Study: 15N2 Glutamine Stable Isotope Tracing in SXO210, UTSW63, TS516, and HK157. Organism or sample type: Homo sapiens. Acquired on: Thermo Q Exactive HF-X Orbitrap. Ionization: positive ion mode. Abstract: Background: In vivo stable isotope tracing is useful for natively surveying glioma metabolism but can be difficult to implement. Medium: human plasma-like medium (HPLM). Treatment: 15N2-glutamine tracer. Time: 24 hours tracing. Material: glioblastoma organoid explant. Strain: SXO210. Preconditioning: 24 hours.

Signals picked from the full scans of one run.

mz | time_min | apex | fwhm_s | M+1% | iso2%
159.112 | 2.29 | 6.7e5 | 8 | - | -
190.143 | 2.29 | 6.4e5 | 13 | - | -
441.330 | 2.29 | 5.3e5 | 16 | - | -
192.122 | 2.29 | 5.1e5 | 9 | - | -
266.138 | 2.29 | 4.9e5 | 9 | - | -
482.358 | 2.29 | 4.7e5 | 14 | - | -
104.107 | 2.29 | 4.3e5 | 7 | - | -
174.112 | 2.29 | 3.6e5 | 6 | - | -
541.346 | 2.29 | 2.6e5 | 8 | - | -
464.312 | 2.31 | 7.1e5 | 14 | 40 | -
494.322 | 2.31 | 6.1e5 | 15 | - | -
480.307 | 2.31 | 4.8e5 | 10 | - | -
274.200 | 2.31 | 2.6e5 | 7 | - | -
792.495 | 2.31 | 2.0e5 | 38 | - | -
438.296 | 2.33 | 6.8e5 | 9 | - | -
414.320 | 2.33 | 5.1e5 | 11 | - | -
178.107 | 2.33 | 4.8e5 | 5 | - | -
271.177 | 2.33 | 4.7e5 | 14 | - | -
116.070 | 2.33 | 4.5e5 | 6 | - | -
303.046 | 2.33 | 3.2e5 | 11 | - | -
258.242 | 2.33 | 2.7e5 | 8 | - | -
468.307 | 2.33 | 2.6e5 | 6 | - | -
584.538 | 2.33 | 1.8e5 | 8 | - | -
80.049 | 2.35 | 8.5e5 | 5 | - | -
104.070 | 2.35 | 6.7e5 | 28 | - | -
202.107 | 2.35 | 5.2e5 | 22 | - | -
445.370 | 2.35 | 4.8e5 | 13 | - | -
279.091 | 2.35 | 4.2e5 | 15 | - | -
230.174 | 2.35 | 4.0e5 | 6 | - | -
344.278 | 2.35 | 3.6e5 | 8 | - | -
100.112 | 2.35 | 2.9e5 | 18 | - | -
388.393 | 2.35 | 2.9e5 | 14 | - | -
96.044 | 2.35 | 2.8e5 | 8 | - | -
84.044 | 2.35 | 2.5e5 | 10 | - | -
481.196 | 2.35 | 2.3e5 | 6 | - | -
243.098 | 2.35 | 2.1e5 | 5 | - | -
106.065 | 2.35 | 1.9e5 | 14 | - | -
302.195 | 2.35 | 1.4e5 | 8 | - | -
179.063 | 2.35 | 1.3e5 | 9 | - | -
332.220 | 2.37 | 6.8e5 | 6 | - | -
